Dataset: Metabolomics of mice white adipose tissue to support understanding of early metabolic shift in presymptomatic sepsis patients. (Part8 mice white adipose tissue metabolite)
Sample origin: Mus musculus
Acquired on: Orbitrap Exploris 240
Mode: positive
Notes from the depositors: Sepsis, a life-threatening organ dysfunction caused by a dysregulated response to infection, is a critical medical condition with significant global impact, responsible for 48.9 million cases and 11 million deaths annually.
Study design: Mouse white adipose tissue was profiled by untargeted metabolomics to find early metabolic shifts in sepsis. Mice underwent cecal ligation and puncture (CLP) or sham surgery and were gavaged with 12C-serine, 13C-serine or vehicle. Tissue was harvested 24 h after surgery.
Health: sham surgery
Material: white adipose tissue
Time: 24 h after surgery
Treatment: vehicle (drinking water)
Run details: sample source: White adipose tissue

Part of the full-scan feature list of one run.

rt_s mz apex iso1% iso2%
4 150.969 6.5e5 - -
8 88.968 1.8e5 - -
8 160.013 6.2e4 - -
9 104.963 3.1e5 - -
9 281.912 7.4e4 - -
9 403.860 8.8e4 19 -
9 103.979 8.1e4 - -
9 467.801 7.9e4 - -
9 159.982 6.4e4 - -
10 417.840 1.7e5 18 -
10 485.811 8.0e4 - -
11 79.956 4.9e5 - -
11 96.982 2.3e5 - -
11 81.954 2.3e5 - -
11 97.966 1.1e5 - -
11 98.980 1.1e5 - -
12 157.018 9.0e4 - -
13 173.029 2.7e5 - -
13 430.823 8.1e4 - -
15 159.013 7.8e5 3 8
15 258.901 8.9e4 - -
15 158.017 8.5e4 - -
16 418.811 1.1e5 17 -
18 431.819 4.7e5 19 18
18 429.824 1.3e5 - -
21 89.964 4.8e5 - -
21 400.800 2.0e5 21 -
29 172.992 1.9e5 - -
34 118.966 1.6e5 - -
34 463.808 7.2e4 - -
35 482.835 6.4e4 - -
37 90.971 1.0e5 - -
38 484.828 1.2e5 - -
39 462.825 3.0e5 - -
39 480.836 1.1e5 17 -
42 135.969 3.9e5 - -
42 89.964 6.6e5 - -
43 282.883 1.1e5 - -
43 115.963 1.1e5 - -
44 460.830 7.5e4 - -
49 118.086 7.6e5 - -
49 264.873 2.9e5 - -
53 281.899 7.9e4 - -
53 176.972 1.9e5 - -
54 118.086 7.6e5 - -
54 363.790 6.3e4 - -
55 73.969 2.9e5 - -
55 305.148 2.5e5 - -
55 265.145 1.8e5 - -
55 303.148 1.7e5 - -
55 293.119 1.5e5 - -
55 204.220 1.3e5 - -
55 307.144 1.1e5 - -
55 295.119 1.0e5 - -
55 267.143 9.5e4 - -
55 217.239 8.8e4 - -
56 80.049 3.0e5 - -
56 88.076 2.6e5 - -
58 248.090 2.8e5 - -
58 263.889 2.3e5 - -
58 208.087 1.5e5 - -
58 75.092 1.4e5 - -
58 112.112 1.2e5 - -
58 250.086 1.0e5 - -
58 246.090 9.5e4 - -
58 147.163 9.4e4 - -
58 210.085 8.1e4 - -
58 252.897 6.7e4 - -
61 148.976 4.9e5 - -
61 116.986 2.4e5 - -
61 101.008 1.5e5 - -
61 130.965 6.2e5 - -
61 248.900 5.1e5 4 6
61 102.970 5.1e5 - -
61 119.019 3.5e5 14 13
61 232.928 2.9e5 - -
61 86.993 2.5e5 11 11
61 216.951 2.4e5 - -
61 105.003 2.3e5 10 18
61 230.890 1.7e5 - -
61 234.961 1.5e5 - -
61 214.918 1.5e5 - -
61 132.998 1.4e5 12 64
61 89.107 1.1e5 - -
61 266.911 1.1e5 - -
61 250.940 8.6e4 - -
61 490.805 8.0e4 - -
61 88.953 7.2e4 - -
61 249.949 7.0e4 - -
61 378.859 6.6e4 - -
61 166.986 6.4e4 - -
61 247.916 6.2e4 - -
62 88.076 2.4e5 - -
62 232.923 6.4e4 24 -
63 115.037 1.1e5 - -
64 261.037 1.4e5 - -
65 174.009 7.3e5 - -
65 304.894 7.2e5 - -
65 236.907 4.0e5 - -
65 147.113 3.6e5 5 -
